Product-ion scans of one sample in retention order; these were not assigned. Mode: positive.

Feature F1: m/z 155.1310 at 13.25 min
60.0809 24
80.9928 4
90.9030 3
95.0082 6
99.0031 11
106.9434 21
108.9589 21
113.0187 100
122.9745 5
123.0029 10
127.0341 11
141.0134 57

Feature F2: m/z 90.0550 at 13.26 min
72.0807 100
90.0543 28

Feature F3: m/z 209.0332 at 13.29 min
84.9596 100
98.9865 4
100.9580 3
102.9702 12
144.9841 8
162.9950 22
177.0072 5

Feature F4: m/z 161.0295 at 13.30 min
96.9376 12
97.0039 4
113.0188 14
114.9485 8
115.0145 100
119.0170 5
127.0345 45
129.0301 97
132.9585 10
133.0249 17
146.9730 11
147.0153 9
147.0410 11

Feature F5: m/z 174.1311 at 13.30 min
84.9439 3
98.9593 27
114.9642 4
116.9666 3
117.9662 3
118.0670 7
130.9813 2
131.9818 5
132.0812 11
142.9492 5
145.9972 3
157.9994 3
159.0153 5
159.1038 3
160.0139 42
160.9608 8
161.0098 20
174.1283 100

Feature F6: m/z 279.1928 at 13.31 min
80.9483 5
84.9596 19
149.0232 10
158.9274 24
176.9373 13
186.9229 13
194.9466 3
201.0454 3
204.9324 16
214.9179 15
222.9429 5
232.9274 90
233.9283 6
246.9435 11
250.9379 45
264.9539 7
265.9370 3
279.1939 100

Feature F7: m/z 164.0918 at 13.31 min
56.9424 14
68.9821 17
72.9370 21
74.9526 20
87.9714 16
88.9682 47
90.9476 20
99.9349 76
101.0082 38
104.9632 100
117.9456 66
118.9427 16
119.0187 99
122.9738 14
131.9613 24
132.9580 32
149.9723 14
150.9686 23

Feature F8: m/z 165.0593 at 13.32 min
70.9802 5
84.9595 100
91.9391 6
102.0092 5
102.9701 16
104.9482 25
104.9633 5
105.9646 5
106.9636 24
116.9856 7
119.0187 5
120.0198 30
120.9806 7
121.0163 15
122.9583 5
134.9962 8
138.0304 7
152.9690 6

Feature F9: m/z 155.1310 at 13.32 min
60.0809 23
80.9925 3
90.9031 3
95.0082 6
99.0031 9
106.9433 21
108.9588 21
113.0187 100
122.9743 5
123.0031 9
127.0342 12
141.0134 53

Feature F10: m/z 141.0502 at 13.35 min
95.0078 8
96.9626 5
99.0032 4
113.0187 74
127.0132 4
127.0343 100

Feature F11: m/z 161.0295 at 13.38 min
96.9375 12
97.0038 5
113.0187 13
114.9485 6
115.0144 100
119.0166 6
127.0343 41
129.0300 93
132.9586 8
133.0246 14
146.9726 9
147.0151 9
147.0410 10

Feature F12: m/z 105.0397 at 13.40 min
60.0444 14
70.0650 71
88.0756 100

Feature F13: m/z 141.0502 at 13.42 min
82.9465 4
95.0091 6
96.9623 7
99.0035 4
111.0232 4
113.0188 79
123.0560 3
127.0131 4
127.0344 100

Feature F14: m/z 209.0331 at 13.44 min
84.9596 100
98.9864 4
100.9583 4
102.9701 15
120.9805 3
144.9845 7
153.1276 3
162.9594 3
162.9956 24
177.0074 6

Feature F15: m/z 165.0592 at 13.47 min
70.9801 6
84.9596 100
91.9395 7
102.0092 6
102.9701 15
104.9482 28
104.9633 5
106.9636 29
116.9857 7
119.0187 6
120.0199 33
120.9806 7
121.0163 16
122.9582 5
134.0355 5
134.9963 8
138.0304 7
152.9692 7

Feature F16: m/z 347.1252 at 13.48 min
60.9581 1
80.9479 2
88.9524 21
90.9768 5
93.0707 2
106.9636 2
107.0859 2
135.1166 8
157.0150 1
179.0575 4
191.1811 3
207.0523 10
225.0642 2
233.0684 3
297.1348 6
315.1455 41
333.1578 12
347.1262 100

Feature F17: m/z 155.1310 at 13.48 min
60.0809 18
80.9925 4
95.0084 6
99.0031 10
106.9434 21
108.9588 21
113.0187 100
122.9741 4
123.0031 9
127.0343 11
141.0134 55

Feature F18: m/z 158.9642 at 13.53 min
72.0445 32
90.9766 87
94.9421 6
95.0078 4
95.0474 4
96.9616 5
102.0901 5
103.0938 5
110.9393 10
112.9543 12
113.0187 51
114.0543 19
116.9641 6
119.9499 6
127.0346 100
130.9619 5
131.0838 6
144.9974 4

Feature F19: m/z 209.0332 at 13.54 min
84.9595 100
98.9861 4
100.9583 5
102.9701 14
144.9837 8
153.1272 5
162.9953 23
177.0069 5
181.0021 4

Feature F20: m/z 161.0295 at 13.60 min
96.9375 11
97.0037 4
113.0189 14
114.9483 7
115.0145 100
119.0171 5
127.0345 43
129.0301 92
132.9587 10
133.0249 17
146.9734 9
147.0151 7
147.0408 12

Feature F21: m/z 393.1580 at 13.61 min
84.9596 28
149.0226 7
201.0747 6
218.2784 13
277.0793 10
326.9944 6
333.1348 63
351.1480 100
352.1493 7
365.1617 18
369.1646 11

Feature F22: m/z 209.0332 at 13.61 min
84.9597 100
98.9864 3
100.9581 4
102.9703 14
120.9807 4
144.9836 7
162.9588 3
162.9952 25
177.0070 6
181.0028 4

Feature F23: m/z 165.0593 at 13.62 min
70.9801 6
84.9596 100
91.9394 7
102.0093 6
102.9702 14
104.9482 31
104.9632 5
105.9652 5
106.9637 29
116.9857 7
119.0189 6
120.0200 33
120.9808 7
121.0164 17
134.0351 5
134.9964 7
138.0303 7
152.9695 7

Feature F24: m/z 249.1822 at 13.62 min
60.0809 10
84.9594 8
133.1018 6
156.8917 10
174.9010 20
185.0141 5
190.1264 10
192.9125 20
202.8956 30
203.0233 22
204.9882 6
210.9217 6
220.9058 100
220.9851 10
221.0316 10
221.9106 10
234.9234 16
238.9161 13

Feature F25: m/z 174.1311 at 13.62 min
84.9437 3
98.9594 29
114.9647 3
116.9668 3
117.9656 3
118.0673 7
131.9821 5
132.0812 11
132.9786 3
142.9493 5
145.9970 3
157.9980 2
159.0152 5
159.1046 3
160.0139 40
160.9609 9
161.0100 21
174.1285 100

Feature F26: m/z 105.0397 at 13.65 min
60.0446 16
70.0650 70
77.0083 8
88.0757 100

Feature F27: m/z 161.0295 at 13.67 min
96.9375 11
97.0038 5
113.0187 13
114.9489 6
115.0145 100
119.0169 5
127.0344 41
129.0302 95
132.9589 7
133.0246 14
146.9734 9
147.0150 8
147.0409 10

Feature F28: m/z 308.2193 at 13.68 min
84.9599 18
90.9767 18
115.0394 14
162.9255 9
202.8931 9
221.1202 16
247.1245 19
248.1215 41
262.0838 14
262.9349 41
266.1336 28
276.1595 16
280.0894 100
280.1530 16
281.0954 13
294.0286 65
294.1045 33
295.0246 14

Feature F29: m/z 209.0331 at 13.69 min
84.9596 100
98.9863 3
100.9582 4
102.9701 14
120.9808 3
144.9845 7
162.9593 3
162.9952 24
177.0069 5
181.0034 3
191.1796 3

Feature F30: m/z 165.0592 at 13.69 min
70.9801 7
84.9595 100
91.9394 8
102.0092 6
102.9701 13
104.9482 30
104.9632 5
105.9650 5
106.9636 31
116.9856 8
119.0187 6
120.0198 33
120.9804 6
121.0162 17
122.9579 5
134.9962 7
138.0303 7
152.9689 7

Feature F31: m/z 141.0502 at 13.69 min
82.9471 3
95.0086 7
96.9625 9
99.0024 5
113.0189 67
123.0540 3
127.0129 3
127.0345 100

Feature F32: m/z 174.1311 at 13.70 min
84.9439 3
98.9594 29
114.9643 3
117.9661 3
118.0673 7
130.9821 2
131.9821 4
132.0812 11
132.9787 2
142.9497 5
145.9977 3
157.9977 3
159.0155 5
159.1038 3
160.0140 40
160.9611 9
161.0100 20
174.1286 100

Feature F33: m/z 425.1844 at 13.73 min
84.9596 44
102.9696 5
259.1682 7
277.0748 6
295.0840 16
317.1413 6
335.1545 12
337.0948 30
347.1546 19
355.1060 8
357.1515 6
365.1659 6
375.1473 99
376.1477 8
393.1576 100
394.1600 10
407.1703 6
411.1675 27

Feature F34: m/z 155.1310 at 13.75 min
60.0809 20
80.9925 3
90.9031 3
95.0081 6
99.0030 11
106.9433 24
108.9588 24
113.0187 100
120.9591 3
122.9742 6
123.0034 9
124.9537 5
127.0345 12
141.0134 53

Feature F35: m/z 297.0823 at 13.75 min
60.0810 58
73.0468 11
84.9596 17
91.0575 12
133.0645 54
142.9382 49
176.9005 8
225.0433 11
250.9009 13
253.8665 8
265.0232 13
266.9964 28
268.9116 12
269.9081 9
281.0502 45
283.0301 100
284.0297 10
285.0470 6

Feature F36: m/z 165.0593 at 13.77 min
70.9801 7
84.9596 100
91.9395 8
102.0093 7
102.9701 13
104.9482 30
104.9634 5
105.9650 5
106.9637 32
116.9857 7
119.0189 6
120.0199 36
120.9806 6
121.0163 19
122.9586 5
134.9961 7
138.0306 7
152.9692 7

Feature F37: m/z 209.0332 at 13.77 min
84.9596 100
98.9865 3
100.9582 4
102.9700 14
120.9806 3
144.9842 7
162.9953 24
177.0070 6
181.0027 3

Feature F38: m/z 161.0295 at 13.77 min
96.9376 9
97.0039 4
105.0691 3
113.0188 15
114.9479 6
115.0145 100
119.0168 6
127.0344 44
129.0301 100
132.9587 10
133.0248 18
133.1009 4
146.0721 3
146.9737 10
147.0150 8
147.0407 14

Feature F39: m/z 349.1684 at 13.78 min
84.9594 66
102.9695 5
272.9790 3
279.0861 4
317.1392 23
335.1517 100
336.1523 4

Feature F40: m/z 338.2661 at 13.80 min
84.9596 19
116.0526 17
127.0365 100
128.0405 26
129.0532 23
130.0556 16
172.1158 28
204.0867 58
219.8678 18
246.0445 19
279.0931 17
293.0311 74
307.0330 37
311.0416 40
325.0473 16

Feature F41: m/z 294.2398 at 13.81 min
60.0809 100
84.9596 17
174.8996 11
191.9147 5
192.9102 9
204.0854 4
219.9077 5
220.9058 4
237.9162 4
247.9021 11
248.8996 25
262.9169 4
265.9132 10
266.9111 15
277.2187 5
279.9189 8
280.9232 5
294.2409 100

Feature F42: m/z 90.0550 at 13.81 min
72.0807 100
90.0549 30

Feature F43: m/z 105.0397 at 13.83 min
60.0450 12
70.0652 58
88.0757 100

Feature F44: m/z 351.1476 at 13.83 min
55.0550 5
84.9598 75
89.0422 6
90.9771 10
102.9708 6
140.1434 4
145.0641 6
155.0607 4
191.0172 4
204.0873 83
218.8678 9
219.8699 4
220.8823 6
274.9809 6
319.1301 9
319.2260 5
322.9231 11
337.1318 100

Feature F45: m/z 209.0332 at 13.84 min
84.9596 100
98.9864 4
100.9579 4
102.9700 15
120.9806 3
144.9842 7
162.9592 3
162.9952 24
177.0075 6
181.0023 4

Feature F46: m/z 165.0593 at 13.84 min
70.9803 7
84.9597 100
91.9396 8
102.0095 7
102.9703 13
104.9483 32
104.9634 5
105.9653 5
106.9638 30
116.9858 7
119.0189 6
120.0200 37
120.9806 6
121.0165 18
134.0357 5
134.9966 7
138.0305 8
152.9691 7

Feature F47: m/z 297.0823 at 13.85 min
60.0809 66
73.0466 14
84.9597 17
91.0571 14
133.0646 6
176.9007 7
224.9210 6
225.0431 12
250.9011 13
253.8643 10
265.0229 14
266.9960 30
268.9148 18
269.9119 8
281.0507 53
283.0299 100
284.0263 6
285.0477 12

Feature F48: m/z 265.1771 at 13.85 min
60.0810 8
84.9601 15
158.9281 4
190.9873 5
202.9850 13
204.0880 4
208.9604 4
210.0869 5
218.9437 16
219.0255 7
220.9949 23
232.9263 17
232.9964 8
236.9599 14
237.9076 11
251.0070 13
251.9201 4
265.1740 100

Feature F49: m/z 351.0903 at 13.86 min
84.9596 11
89.0414 3
90.9761 5
103.0538 3
145.0651 3
155.0617 3
191.0151 3
204.0872 31
206.9263 2
218.8677 8
220.8854 3
276.8690 3
282.9052 2
319.0746 5
319.2250 4
322.9227 6
337.1328 14
351.0895 100

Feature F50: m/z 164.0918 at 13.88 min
68.9822 17
72.9370 15
74.9526 16
86.9925 11
87.9714 16
88.9682 34
90.9474 16
99.9350 76
101.0081 41
104.9632 78
117.9456 60
118.9424 13
119.0188 100
131.9613 25
132.9581 26
135.9564 12
149.9719 15
150.9685 18

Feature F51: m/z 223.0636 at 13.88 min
57.0701 24
58.0733 11
59.9901 9
84.9595 7
116.0525 38
117.0558 34
145.9665 16
149.0233 7
163.0271 15
163.9772 14
172.1147 18
173.1181 100
174.1114 9
177.9630 10
177.9936 6
191.0220 14
205.0889 8
207.0322 11

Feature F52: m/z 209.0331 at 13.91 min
84.9597 100
100.9584 4
102.9701 13
144.9841 6
162.9596 3
162.9952 23
177.0072 6
181.0030 3

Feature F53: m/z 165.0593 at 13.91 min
70.9801 7
84.9596 100
88.9904 5
91.9395 7
102.0093 7
102.9702 13
104.9482 34
106.9636 34
116.9857 8
119.0189 6
120.0199 39
120.9809 7
121.0163 20
122.9574 5
134.0354 6
134.9961 7
138.0304 9
152.9690 7

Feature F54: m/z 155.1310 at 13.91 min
60.0809 22
80.9926 3
90.9030 3
95.0083 6
99.0032 10
106.9434 27
108.9589 26
113.0188 100
120.9592 4
122.9741 5
123.0032 10
124.9540 3
127.0343 12
141.0135 52

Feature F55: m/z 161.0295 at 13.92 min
96.9375 10
97.0038 4
113.0188 13
114.9486 6
115.0145 100
119.0172 5
127.0345 44
129.0301 97
132.9584 7
133.0249 17
146.9736 8
147.0147 8
147.0406 12

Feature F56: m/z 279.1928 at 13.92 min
80.9477 7
84.9598 23
95.0854 4
109.1017 4
149.0234 50
158.9274 28
176.9375 13
186.9227 14
204.9326 18
214.9168 16
222.9441 5
232.9276 100
233.9283 4
246.9424 14
250.9386 51
262.2255 5
264.9549 8
279.1945 80

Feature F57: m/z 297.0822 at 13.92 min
60.0810 54
73.0469 16
84.9599 15
91.0569 12
194.9118 7
224.9217 7
225.0425 12
250.9010 10
253.8652 8
265.0172 14
266.9967 30
268.9171 14
269.9094 9
281.0508 47
282.0507 6
283.0299 100
284.0314 13
285.0451 12

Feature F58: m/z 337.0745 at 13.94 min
202.8722 1
204.0858 1
205.0901 1
218.8697 3
308.9026 2
337.0747 100

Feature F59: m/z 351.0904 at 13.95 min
84.9593 2
90.9764 4
103.0542 1
145.0646 2
155.0597 2
191.0170 2
204.0880 13
218.8674 5
220.8820 2
221.9660 1
258.8623 2
274.9779 1
289.2458 2
319.0738 3
319.2210 2
322.9082 6
337.1322 3
351.0892 100

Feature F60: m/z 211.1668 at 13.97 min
80.9478 19
83.0858 9
84.9596 16
86.9545 10
86.9651 8
95.0855 11
99.0446 7
104.9654 7
109.1009 16
123.0436 6
123.1169 9
132.9028 11
132.9594 9
137.0961 9
153.0544 15
181.0492 15
196.9989 11
211.1682 100

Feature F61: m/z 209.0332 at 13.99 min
84.9596 100
98.9865 3
100.9581 4
102.9702 14
120.9808 3
144.9842 7
162.9953 23
177.0070 6
181.0037 3

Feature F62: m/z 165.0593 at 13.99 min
70.9802 8
84.9596 100
88.9904 5
91.9396 9
102.0094 8
102.9702 14
104.9482 37
105.9650 5
106.9636 34
116.9857 8
119.0189 7
120.0200 42
120.9805 7
121.0163 21
134.0353 6
134.9963 6
138.0304 9
152.9691 8

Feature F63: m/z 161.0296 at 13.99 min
96.9376 10
97.0040 4
113.0188 14
114.9480 7
115.0144 100
119.0170 5
127.0344 41
129.0301 94
132.9589 6
133.0249 13
146.9731 8
147.0150 8
147.0408 8

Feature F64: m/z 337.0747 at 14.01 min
173.0960 2
204.0867 1
207.0999 1
218.8681 3
219.1458 1
258.8606 1
290.8924 1
308.9010 2
310.0827 1
322.0532 1
322.9206 1
337.0741 100

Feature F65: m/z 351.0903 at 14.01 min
84.9595 2
90.9761 3
103.0538 1
145.0659 1
191.0160 1
204.0867 11
206.9281 1
218.8668 4
220.8830 2
258.8597 1
272.9791 1
274.9794 1
276.8675 1
282.9033 2
319.2213 4
322.9207 3
349.1910 1
351.0887 100

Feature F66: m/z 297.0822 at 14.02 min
60.0810 32
73.0464 14
84.9597 14
91.0573 12
176.9003 6
194.9103 7
224.9233 6
225.0425 10
250.9008 12
253.8662 6
265.0241 13
266.9946 25
268.9140 14
269.9109 9
281.0509 44
283.0302 100
284.0329 10
285.0456 10

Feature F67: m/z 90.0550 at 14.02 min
72.0807 100
90.0547 32

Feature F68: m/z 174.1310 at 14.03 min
84.9439 3
98.9593 26
114.9648 3
116.9674 3
117.9661 3
118.0671 6
131.9817 4
132.0810 12
132.9784 2
142.9493 4
145.9986 3
157.9979 2
159.0148 4
159.1036 3
160.0139 36
160.9612 8
161.0100 18
174.1284 100

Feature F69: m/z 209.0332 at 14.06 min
84.9596 100
98.9863 4
100.9583 4
102.9701 14
120.9806 4
144.9840 7
162.9589 3
162.9952 23
177.0069 6
181.0030 3

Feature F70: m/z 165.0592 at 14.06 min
70.9802 9
84.9596 100
91.9396 9
102.0092 8
102.9702 14
104.9482 35
105.9651 6
106.9636 35
116.9857 8
119.0188 8
120.0199 44
120.9804 7
121.0163 22
122.9584 6
134.0355 6
134.9962 8
138.0302 10
152.9690 9

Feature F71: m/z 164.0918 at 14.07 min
68.9821 19
72.9370 15
74.9526 14
86.9926 13
87.9714 16
88.9683 35
90.9475 15
99.9350 74
101.0082 40
104.9632 74
117.9456 60
118.9424 12
119.0187 100
131.9613 25
132.9581 26
135.9564 11
149.9722 14
150.9686 16

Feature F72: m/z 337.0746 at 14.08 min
84.9597 1
106.9328 1
173.0978 1
195.0989 1
218.8695 4
219.1540 1
238.0833 1
276.8722 1
308.9007 2
322.9157 1
337.0748 100

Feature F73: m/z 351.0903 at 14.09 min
84.9590 1
90.9765 2
103.0533 1
145.0631 1
155.0608 1
191.0152 1
204.0881 8
218.8669 4
220.8847 1
225.8144 1
274.9826 1
276.8711 1
282.9018 1
319.0762 1
319.2244 1
322.9181 3
333.2003 1
351.0895 100

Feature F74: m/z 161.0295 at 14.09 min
96.9376 11
97.0038 5
113.0188 13
114.9484 5
115.0145 100
119.0168 5
127.0345 42
129.0301 94
132.9584 6
133.0247 13
146.9738 8
147.0149 7
147.0410 10

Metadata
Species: Mus musculus
Mass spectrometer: Q Exactive HF
This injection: material: pancreatic islets
Study: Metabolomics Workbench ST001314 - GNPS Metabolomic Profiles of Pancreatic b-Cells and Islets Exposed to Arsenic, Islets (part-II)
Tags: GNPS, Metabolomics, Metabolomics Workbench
